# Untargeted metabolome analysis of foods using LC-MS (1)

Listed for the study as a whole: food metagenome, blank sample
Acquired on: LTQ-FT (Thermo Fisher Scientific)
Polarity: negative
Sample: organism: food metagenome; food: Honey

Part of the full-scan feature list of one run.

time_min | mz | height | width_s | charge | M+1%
14.71 | 499.124 | 1.1e4 | 9 | - | -
14.71 | 483.178 | 1.1e4 | 13 | - | -
14.74 | 394.589 | 3.7e4 | 32 | - | -
14.74 | 251.076 | 3.1e4 | 16 | - | -
14.74 | 365.106 | 2.6e4 | 56 | - | -
14.74 | 480.810 | 1.5e4 | 59 | - | -
14.74 | 737.224 | 1.3e4 | 53 | - | -
14.74 | 298.084 | 7.3e3 | 16 | - | -
14.77 | 527.068 | 1.3e4 | 37 | - | -
14.81 | 721.194 | 3.6e4 | 67 | 1 | 34
14.81 | 293.086 | 2.5e4 | 35 | - | -
14.81 | 936.294 | 1.9e4 | 25 | - | -
14.81 | 378.085 | 1.1e4 | 11 | - | -
14.84 | 663.190 | 1.6e4 | 28 | - | -
14.84 | 355.085 | 1.4e4 | 40 | - | -
14.84 | 389.105 | 1.2e4 | 62 | - | -
14.84 | 401.126 | 1.1e4 | 30 | - | -
14.84 | 442.124 | 1.0e4 | 54 | - | -
14.86 | 574.077 | 2.6e4 | 73 | - | -
14.86 | 502.190 | 2.5e4 | 24 | - | -
14.86 | 629.185 | 2.4e4 | 26 | - | -
14.86 | 419.115 | 1.3e4 | 37 | - | -
14.86 | 548.149 | 1.3e4 | 71 | - | -
14.86 | 1097.338 | 1.3e4 | 28 | - | -
14.86 | 277.031 | 1.2e4 | 52 | - | -
14.86 | 325.111 | 1.1e4 | 58 | - | -
14.86 | 237.060 | 9.7e3 | 20 | - | -
14.89 | 394.568 | 3.7e4 | 11 | - | -
14.89 | 223.045 | 3.1e4 | 67 | - | -
14.89 | 505.160 | 2.4e4 | 14 | - | -
14.89 | 227.064 | 2.4e4 | 46 | - | -
14.89 | 670.704 | 1.4e4 | 30 | - | -
14.89 | 368.089 | 1.3e4 | 50 | - | -
14.89 | 763.179 | 1.3e4 | 33 | - | -
14.89 | 782.192 | 9.9e3 | 12 | - | -
14.89 | 369.084 | 9.4e3 | 100 | - | -
14.92 | 736.125 | 2.7e4 | 103 | - | -
14.92 | 371.116 | 2.3e4 | 23 | - | -
14.92 | 368.274 | 1.7e4 | 73 | - | -
14.92 | 555.149 | 1.1e4 | 28 | - | -
14.92 | 593.165 | 7.9e3 | 24 | - | -
14.95 | 311.096 | 1.6e4 | 33 | - | -
14.98 | 394.584 | 4.6e4 | 13 | - | -
14.98 | 1380.969 | 4.5e4 | 35 | - | -
14.98 | 339.091 | 4.3e4 | 32 | - | -
14.98 | 368.279 | 2.1e4 | 20 | - | -
14.98 | 323.091 | 1.9e4 | 97 | - | -
14.98 | 571.084 | 1.2e4 | 20 | - | -
15.01 | 460.349 | 3.5e4 | 31 | - | -
15.01 | 502.196 | 3.1e4 | 17 | - | -
15.01 | 1104.796 | 3.0e4 | 42 | - | -
15.01 | 520.965 | 1.4e4 | 15 | - | -
15.01 | 633.121 | 8.8e3 | 26 | - | -
15.05 | 251.076 | 2.2e4 | 44 | - | -
15.05 | 221.065 | 1.9e4 | 39 | - | -
15.08 | 279.070 | 1.7e4 | 23 | - | -
15.08 | 789.137 | 1.7e4 | 10 | - | -
15.08 | 527.156 | 1.2e4 | 21 | - | -
15.08 | 479.135 | 1.2e4 | 33 | - | -
15.08 | 537.140 | 1.2e4 | 14 | - | -
15.08 | 353.070 | 9.9e3 | 45 | - | -
15.08 | 533.144 | 6.4e3 | 19 | - | -
15.11 | 215.032 | 1.6e4 | 23 | - | -
15.11 | 377.106 | 1.4e4 | 28 | - | -
15.11 | 195.050 | 1.4e4 | 44 | - | -
15.11 | 898.173 | 9.4e3 | 15 | - | -
15.14 | 690.497 | 2.5e4 | 11 | - | -
15.14 | 445.116 | 1.4e4 | 25 | - | -
15.14 | 571.085 | 1.2e4 | 19 | - | -
15.14 | 295.101 | 1.2e4 | 25 | - | -
15.14 | 673.174 | 1.1e4 | 21 | - | -
15.14 | 369.112 | 1.0e4 | 102 | - | -
15.17 | 349.075 | 2.4e4 | 43 | - | -
15.17 | 418.124 | 1.2e4 | 53 | - | -
15.17 | 369.087 | 1.2e4 | 60 | - | -
15.17 | 683.195 | 8.7e3 | 26 | - | -
15.17 | 369.077 | 8.2e3 | 55 | - | -
15.17 | 569.165 | 8.1e3 | 13 | - | -
15.17 | 617.186 | 8.0e3 | 11 | - | -
15.17 | 827.253 | 7.6e3 | 12 | - | -
15.21 | 393.100 | 2.6e4 | 47 | - | -
15.21 | 473.146 | 1.8e4 | 34 | - | -
15.21 | 431.100 | 1.6e4 | 43 | - | -
15.21 | 450.221 | 1.1e4 | 27 | - | -
15.21 | 451.067 | 1.1e4 | 132 | - | -
15.21 | 529.135 | 1.0e4 | 34 | - | -
15.21 | 370.109 | 9.9e3 | 61 | - | -
15.24 | 424.945 | 3.7e4 | 13 | - | -
15.24 | 920.690 | 2.9e4 | 30 | - | -
15.24 | 460.356 | 2.8e4 | 15 | - | -
15.24 | 207.050 | 2.2e4 | 38 | - | -
15.24 | 359.072 | 2.0e4 | 17 | - | -
15.24 | 369.108 | 1.5e4 | 135 | - | -
15.24 | 334.083 | 1.3e4 | 17 | - | -
15.24 | 484.134 | 1.3e4 | 23 | - | -
15.24 | 285.081 | 1.0e4 | 15 | - | -
15.24 | 369.114 | 9.4e3 | 102 | - | -
15.24 | 369.118 | 7.3e3 | 36 | - | -
15.27 | 394.593 | 3.6e4 | 36 | - | -
15.27 | 502.206 | 2.6e4 | 27 | - | -
15.27 | 368.288 | 1.6e4 | 25 | - | -
15.27 | 127.331 | 9.8e3 | 20 | - | -
15.30 | 424.950 | 4.4e4 | 19 | - | -
15.30 | 1110.017 | 1.4e4 | 69 | - | -
15.30 | 558.578 | 1.2e4 | 19 | - | -
15.30 | 522.170 | 9.9e3 | 13 | - | -
15.30 | 549.176 | 9.6e3 | 49 | - | -
15.30 | 568.175 | 9.4e3 | 27 | - | -
15.30 | 503.137 | 8.7e3 | 36 | - | -
15.30 | 277.091 | 7.9e3 | 26 | - | -
15.33 | 483.130 | 4.2e4 | 59 | - | -
15.33 | 424.956 | 2.9e4 | 17 | - | -
15.33 | 303.070 | 1.9e4 | 11 | - | -
15.33 | 368.295 | 1.2e4 | 21 | - | -
15.33 | 306.089 | 1.1e4 | 49 | - | -
15.33 | 299.096 | 1.1e4 | 32 | - | -
15.33 | 722.196 | 9.5e3 | 39 | - | -
15.33 | 693.183 | 8.2e3 | 32 | - | -
15.33 | 354.109 | 8.1e3 | 17 | - | -
15.33 | 399.100 | 8.0e3 | 30 | - | -
15.33 | 421.071 | 7.7e3 | 26 | - | -
15.36 | 394.603 | 3.5e4 | 12 | - | -
15.36 | 1381.032 | 3.0e4 | 15 | - | -
15.36 | 713.214 | 1.2e4 | 17 | - | -
15.36 | 363.090 | 7.6e3 | 21 | - | -
15.39 | 527.070 | 9.8e3 | 8 | - | -
15.42 | 954.995 | 1.4e4 | 10 | - | -
15.42 | 517.590 | 1.2e4 | 38 | - | -
15.42 | 480.810 | 1.1e4 | 102 | - | -
15.42 | 471.150 | 1.1e4 | 14 | - | -
15.42 | 422.298 | 1.0e4 | 8 | - | -
15.46 | 394.608 | 2.8e4 | 12 | - | -
15.46 | 552.449 | 2.6e4 | 12 | - | -
15.46 | 368.300 | 1.4e4 | 10 | - | -
15.46 | 425.089 | 1.2e4 | 51 | - | -
15.46 | 428.108 | 1.1e4 | 41 | - | -
15.46 | 295.065 | 1.0e4 | 18 | - | -
15.46 | 752.552 | 9.3e3 | 23 | - | -
15.46 | 516.159 | 8.7e3 | 21 | - | -
15.46 | 479.135 | 8.5e3 | 32 | - | -
15.46 | 336.127 | 8.3e3 | 27 | - | -
15.46 | 341.101 | 8.0e3 | 19 | - | -
15.49 | 552.440 | 3.9e4 | 15 | - | -
15.49 | 920.713 | 2.4e4 | 14 | - | -
15.49 | 251.076 | 1.8e4 | 52 | - | -
15.49 | 371.116 | 1.5e4 | 25 | - | -
15.49 | 593.164 | 7.8e3 | 10 | - | -
15.52 | 180.059 | 1.5e4 | 13 | - | -
15.52 | 447.131 | 1.3e4 | 56 | - | -
15.52 | 746.309 | 7.8e3 | 13 | - | -
15.55 | 954.579 | 1.0e4 | 15 | - | -
15.55 | 520.963 | 1.0e4 | 15 | - | -
15.58 | 255.071 | 4.3e4 | 58 | - | -
15.58 | 540.134 | 9.0e3 | 19 | - | -
15.62 | 613.785 | 4.8e4 | 8 | - | -
15.62 | 377.082 | 3.1e4 | 103 | - | -
15.62 | 349.075 | 3.0e4 | 156 | - | -
15.62 | 371.108 | 2.6e4 | 21 | - | -
15.62 | 309.080 | 2.4e4 | 65 | - | -
15.62 | 460.344 | 2.0e4 | 13 | - | -
15.62 | 423.110 | 1.8e4 | 44 | - | -
15.62 | 395.079 | 1.8e4 | 48 | - | -
15.62 | 657.179 | 1.4e4 | 48 | - | -
15.62 | 265.055 | 1.3e4 | 40 | - | -
15.62 | 379.080 | 1.2e4 | 60 | - | -
15.62 | 163.850 | 7.1e3 | 25 | - | -
15.65 | 432.140 | 2.5e4 | 40 | - | -
15.68 | 539.635 | 8.9e3 | 23 | - | -
15.68 | 874.259 | 8.8e3 | 17 | - | -
15.68 | 307.065 | 8.2e3 | 19 | - | -
15.68 | 323.100 | 6.3e3 | 106 | - | -
15.71 | 424.936 | 3.2e4 | 28 | - | -
15.71 | 368.279 | 1.3e4 | 32 | - | -
15.71 | 558.580 | 9.7e3 | 13 | - | -
15.74 | 221.066 | 1.4e4 | 54 | - | -
15.77 | 690.493 | 4.4e4 | 13 | - | -
15.77 | 613.774 | 3.8e4 | 13 | - | -
15.77 | 789.131 | 3.1e4 | 9 | - | -
15.77 | 552.405 | 2.6e4 | 32 | - | -
15.77 | 369.107 | 2.5e4 | 237 | - | -
15.77 | 394.575 | 2.5e4 | 7 | - | -
15.77 | 303.070 | 1.7e4 | 28 | - | -
15.77 | 372.108 | 1.5e4 | 95 | - | -
15.77 | 207.050 | 1.5e4 | 19 | - | -
15.77 | 844.078 | 1.1e4 | 10 | - | -
15.77 | 713.215 | 1.0e4 | 27 | - | -
15.77 | 215.032 | 9.7e3 | 56 | - | -
15.77 | 285.081 | 7.6e3 | 23 | - | -
15.77 | 573.160 | 6.5e3 | 13 | - | -
15.80 | 227.065 | 1.8e4 | 19 | - | -
15.80 | 359.072 | 1.6e4 | 51 | - | -
15.80 | 605.185 | 1.1e4 | 23 | - | -
15.80 | 1037.309 | 1.0e4 | 36 | - | -
15.80 | 537.140 | 7.7e3 | 21 | - | -
15.83 | 789.146 | 3.9e4 | 39 | - | -
15.83 | 415.105 | 2.1e4 | 47 | - | -
15.83 | 461.146 | 9.1e3 | 29 | - | -
15.83 | 633.200 | 8.1e3 | 14 | - | -
15.83 | 538.164 | 7.8e3 | 25 | - | -
15.87 | 394.597 | 2.4e4 | 6 | - | -
15.87 | 365.106 | 2.1e4 | 16 | - | -
15.87 | 663.189 | 1.4e4 | 32 | - | -
15.87 | 731.224 | 1.2e4 | 10 | - | -
15.87 | 989.300 | 1.0e4 | 28 | - | -
15.87 | 385.095 | 7.3e3 | 23 | - | -
15.90 | 394.587 | 3.1e4 | 32 | - | -
15.90 | 424.940 | 2.7e4 | 17 | - | -
15.90 | 368.282 | 1.5e4 | 33 | - | -
15.90 | 954.996 | 1.2e4 | 18 | - | -
15.90 | 450.220 | 1.1e4 | 39 | - | -
15.90 | 1112.171 | 9.4e3 | 13 | - | -
15.90 | 379.121 | 9.4e3 | 21 | - | -
15.90 | 673.174 | 8.7e3 | 19 | - | -
15.90 | 477.141 | 7.3e3 | 35 | - | -
15.90 | 397.196 | 6.7e3 | 12 | - | -
15.93 | 552.413 | 4.5e4 | 27 | - | -
15.93 | 460.347 | 2.5e4 | 25 | - | -
15.93 | 633.180 | 1.6e4 | 44 | - | -
15.93 | 368.274 | 1.0e4 | 31 | - | -
15.93 | 471.071 | 1.0e4 | 15 | - | -
15.96 | 369.094 | 4.3e4 | 25 | - | -
15.96 | 1380.961 | 3.5e4 | 12 | - | -
15.96 | 394.582 | 3.1e4 | 30 | - | -
15.96 | 502.195 | 2.2e4 | 37 | - | -
15.96 | 293.086 | 1.5e4 | 65 | - | -
15.96 | 430.124 | 1.2e4 | 29 | - | -
15.96 | 387.104 | 9.9e3 | 27 | - | -
15.96 | 341.101 | 9.1e3 | 37 | - | -
15.96 | 369.116 | 8.4e3 | 70 | - | -
15.96 | 421.131 | 7.6e3 | 16 | - | -
15.96 | 521.145 | 6.3e3 | 21 | - | -
15.99 | 424.944 | 3.4e4 | 19 | - | -
15.99 | 281.086 | 2.1e4 | 50 | - | -
15.99 | 287.075 | 2.0e4 | 90 | - | -
15.99 | 1346.374 | 1.0e4 | 23 | - | -
15.99 | 520.084 | 9.4e3 | 80 | - | -
15.99 | 369.080 | 8.5e3 | 50 | - | -
15.99 | 499.125 | 6.9e3 | 19 | - | -
16.03 | 695.204 | 2.1e4 | 35 | - | -
16.03 | 611.601 | 1.3e4 | 91 | - | -
16.03 | 750.981 | 1.2e4 | 121 | - | -
16.03 | 722.196 | 7.4e3 | 10 | - | -
16.06 | 357.101 | 2.9e4 | 21 | - | -
16.06 | 321.080 | 2.4e4 | 51 | - | -
16.06 | 365.106 | 1.9e4 | 94 | - | -
16.06 | 263.076 | 1.5e4 | 33 | - | -
16.06 | 707.241 | 1.0e4 | 13 | - | -
16.09 | 579.170 | 2.3e4 | 63 | - | -
16.09 | 368.288 | 1.3e4 | 21 | - | -
16.09 | 369.088 | 1.2e4 | 18 | - | -
16.09 | 527.070 | 1.1e4 | 61 | - | -
16.09 | 306.088 | 7.5e3 | 20 | - | -
16.12 | 307.101 | 1.2e4 | 42 | - | -
16.12 | 449.377 | 9.5e3 | 18 | - | -
16.12 | 609.180 | 9.5e3 | 23 | - | -
16.12 | 497.145 | 8.7e3 | 21 | - | -
16.12 | 233.065 | 8.6e3 | 18 | - | -
16.12 | 893.273 | 7.7e3 | 19 | - | -
16.12 | 377.106 | 7.5e3 | 55 | - | -
16.15 | 789.164 | 4.4e4 | 85 | - | -
16.15 | 552.423 | 3.8e4 | 25 | - | -
16.15 | 460.352 | 2.4e4 | 43 | - | -
16.15 | 920.683 | 2.3e4 | 23 | - | -
16.15 | 502.201 | 2.0e4 | 55 | - | -
16.15 | 957.118 | 1.2e4 | 126 | - | -
16.15 | 451.104 | 7.2e3 | 7 | - | -
16.18 | 601.131 | 2.0e4 | 22 | - | -
16.18 | 371.116 | 1.1e4 | 29 | - | -
16.18 | 295.101 | 1.0e4 | 45 | - | -
16.18 | 311.096 | 9.9e3 | 45 | - | -
16.22 | 327.091 | 1.5e4 | 12 | - | -
16.22 | 954.582 | 1.0e4 | 16 | - | -
16.22 | 365.132 | 9.7e3 | 100 | - | -
16.22 | 370.098 | 7.5e3 | 73 | - | -
16.22 | 399.099 | 7.5e3 | 41 | - | -
16.22 | 575.175 | 6.9e3 | 16 | - | -
16.22 | 370.109 | 6.6e3 | 56 | - | -
16.22 | 163.850 | 6.4e3 | 24 | - | -
16.25 | 552.400 | 3.2e4 | 8 | - | -
16.25 | 180.059 | 1.5e4 | 75 | - | -
16.25 | 412.027 | 1.2e4 | 58 | - | -
16.25 | 207.050 | 1.1e4 | 16 | - | -
16.25 | 844.078 | 1.0e4 | 22 | - | -
16.25 | 560.174 | 8.3e3 | 18 | - | -
16.25 | 666.207 | 7.9e3 | 39 | - | -
16.25 | 673.174 | 6.7e3 | 30 | - | -
16.29 | 613.776 | 4.7e4 | 8 | - | -
16.29 | 789.133 | 3.4e4 | 14 | - | -
16.29 | 357.101 | 2.3e4 | 84 | - | -
16.29 | 613.764 | 2.0e4 | 20 | - | -
16.29 | 253.055 | 1.4e4 | 35 | - | -
16.29 | 265.055 | 9.5e3 | 38 | - | -
16.32 | 383.074 | 1.3e4 | 149 | - | -
16.32 | 707.241 | 1.2e4 | 41 | - | -
16.32 | 293.086 | 1.1e4 | 62 | - | -
16.32 | 633.180 | 9.5e3 | 69 | - | -
16.32 | 177.040 | 8.0e3 | 32 | - | -
16.32 | 605.186 | 7.5e3 | 12 | - | -
16.32 | 502.144 | 7.1e3 | 17 | - | -
16.35 | 223.045 | 1.6e4 | 55 | - | -
16.35 | 520.961 | 9.9e3 | 31 | - | -
16.35 | 1054.318 | 9.3e3 | 32 | - | -
16.35 | 538.164 | 6.7e3 | 21 | - | -
16.35 | 558.580 | 6.6e3 | 15 | - | -
16.38 | 1151.347 | 1.3e4 | 55 | - | -
16.38 | 670.708 | 8.7e3 | 16 | - | -
16.42 | 441.030 | 8.1e3 | 13 | - | -
16.45 | 394.597 | 2.1e4 | 21 | - | -
16.45 | 432.140 | 1.8e4 | 18 | - | -
16.45 | 460.363 | 1.6e4 | 16 | - | -
16.45 | 368.291 | 9.3e3 | 18 | - | -
16.45 | 450.785 | 8.7e3 | 41 | - | -
16.45 | 898.171 | 8.2e3 | 33 | - | -
16.45 | 375.090 | 6.1e3 | 17 | - | -
16.48 | 789.175 | 3.2e4 | 17 | - | -
16.48 | 1381.001 | 2.5e4 | 24 | - | -
16.48 | 574.077 | 2.4e4 | 21 | - | -
16.48 | 424.952 | 2.0e4 | 29 | - | -
16.48 | 425.089 | 1.2e4 | 61 | - | -
16.48 | 552.168 | 1.1e4 | 28 | - | -
16.48 | 481.115 | 9.0e3 | 9 | - | -
16.48 | 633.119 | 8.5e3 | 24 | - | -
16.48 | 407.116 | 8.2e3 | 32 | - | -
16.51 | 309.080 | 1.7e4 | 68 | - | -
16.51 | 263.076 | 1.3e4 | 26 | - | -
16.55 | 265.055 | 9.1e3 | 20 | - | -
16.55 | 893.270 | 6.2e3 | 31 | - | -
16.58 | 613.832 | 2.9e4 | 20 | - | -
16.58 | 552.449 | 2.3e4 | 8 | - | -
16.58 | 359.072 | 8.9e3 | 46 | - | -
16.61 | 394.591 | 2.6e4 | 18 | - | -
16.61 | 251.076 | 1.3e4 | 43 | - | -
16.61 | 253.055 | 1.2e4 | 10 | - | -
16.61 | 486.149 | 1.1e4 | 20 | - | -
16.61 | 497.146 | 7.7e3 | 16 | - | -
16.61 | 451.105 | 6.5e3 | 24 | - | -
16.64 | 221.066 | 1.2e4 | 10 | - | -
16.64 | 846.266 | 9.6e3 | 38 | - | -
16.64 | 308.096 | 6.8e3 | 24 | - | -
16.68 | 424.946 | 2.6e4 | 38 | - | -
16.68 | 341.101 | 7.6e3 | 22 | - | -
16.68 | 533.166 | 6.5e3 | 18 | - | -
16.72 | 552.421 | 3.0e4 | 24 | - | -
16.72 | 394.589 | 2.5e4 | 36 | - | -
16.72 | 342.110 | 2.3e4 | 73 | - | -
16.72 | 707.172 | 7.2e3 | 33 | - | -
16.72 | 395.885 | 6.2e3 | 24 | - | -
16.75 | 371.108 | 2.4e4 | 8 | - | -
16.78 | 613.821 | 3.4e4 | 18 | - | -
16.78 | 700.213 | 6.6e3 | 26 | - | -
16.78 | 127.331 | 6.1e3 | 10 | - | -
16.81 | 424.933 | 9.3e3 | 24 | - | -
16.81 | 539.599 | 6.4e3 | 16 | - | -
16.84 | 368.286 | 1.2e4 | 58 | - | -
16.84 | 564.274 | 9.1e3 | 167 | - | -
16.84 | 471.071 | 8.1e3 | 73 | - | -
16.84 | 781.189 | 6.9e3 | 29 | - | -
16.88 | 369.094 | 3.8e4 | 24 | - | -
16.88 | 552.412 | 2.8e4 | 10 | - | -
16.88 | 394.584 | 2.1e4 | 16 | - | -
16.88 | 549.149 | 1.7e4 | 56 | - | -
16.88 | 281.086 | 1.7e4 | 62 | - | -
16.88 | 460.346 | 1.6e4 | 16 | - | -
16.88 | 431.100 | 1.1e4 | 22 | - | -
16.88 | 327.090 | 9.2e3 | 22 | - | -
16.88 | 548.149 | 8.5e3 | 48 | - | -
16.88 | 450.221 | 7.0e3 | 24 | - | -
16.88 | 520.963 | 7.0e3 | 32 | - | -
16.88 | 563.134 | 6.7e3 | 90 | - | -
16.91 | 613.799 | 4.3e4 | 38 | - | -
16.91 | 690.514 | 4.2e4 | 24 | - | -
16.91 | 424.942 | 2.7e4 | 49 | - | -
16.91 | 532.154 | 9.0e3 | 12 | - | -
16.91 | 195.050 | 8.0e3 | 63 | - | -
16.94 | 789.154 | 3.2e4 | 30 | - | -
16.94 | 502.203 | 1.5e4 | 45 | - | -
16.94 | 613.780 | 1.4e4 | 36 | - | -
16.94 | 874.260 | 1.0e4 | 32 | - | -
16.94 | 389.115 | 1.0e4 | 95 | - | -
16.97 | 552.425 | 3.1e4 | 26 | - | -
16.97 | 394.592 | 2.5e4 | 18 | - | -
16.97 | 253.055 | 1.7e4 | 34 | - | -
16.97 | 223.045 | 1.5e4 | 52 | - | -
17.01 | 255.071 | 2.2e4 | 50 | - | -
17.01 | 263.075 | 1.4e4 | 34 | - | -
17.01 | 327.091 | 1.1e4 | 32 | - | -
17.04 | 613.807 | 4.9e4 | 14 | - | -
17.04 | 502.206 | 1.9e4 | 38 | - | -
17.04 | 339.090 | 1.6e4 | 30 | - | -
17.04 | 368.088 | 1.2e4 | 26 | - | -
17.04 | 379.084 | 7.5e3 | 18 | - | -
17.07 | 789.180 | 3.4e4 | 13 | - | -
17.07 | 552.433 | 2.7e4 | 10 | - | -
17.07 | 394.598 | 2.6e4 | 11 | - | -
17.07 | 424.951 | 2.4e4 | 12 | - | -
17.07 | 321.080 | 2.3e4 | 121 | - | -
17.07 | 502.214 | 1.8e4 | 10 | - | -
17.07 | 368.289 | 1.0e4 | 45 | - | -
17.07 | 371.116 | 8.6e3 | 47 | - | -
17.07 | 437.126 | 7.3e3 | 36 | - | -
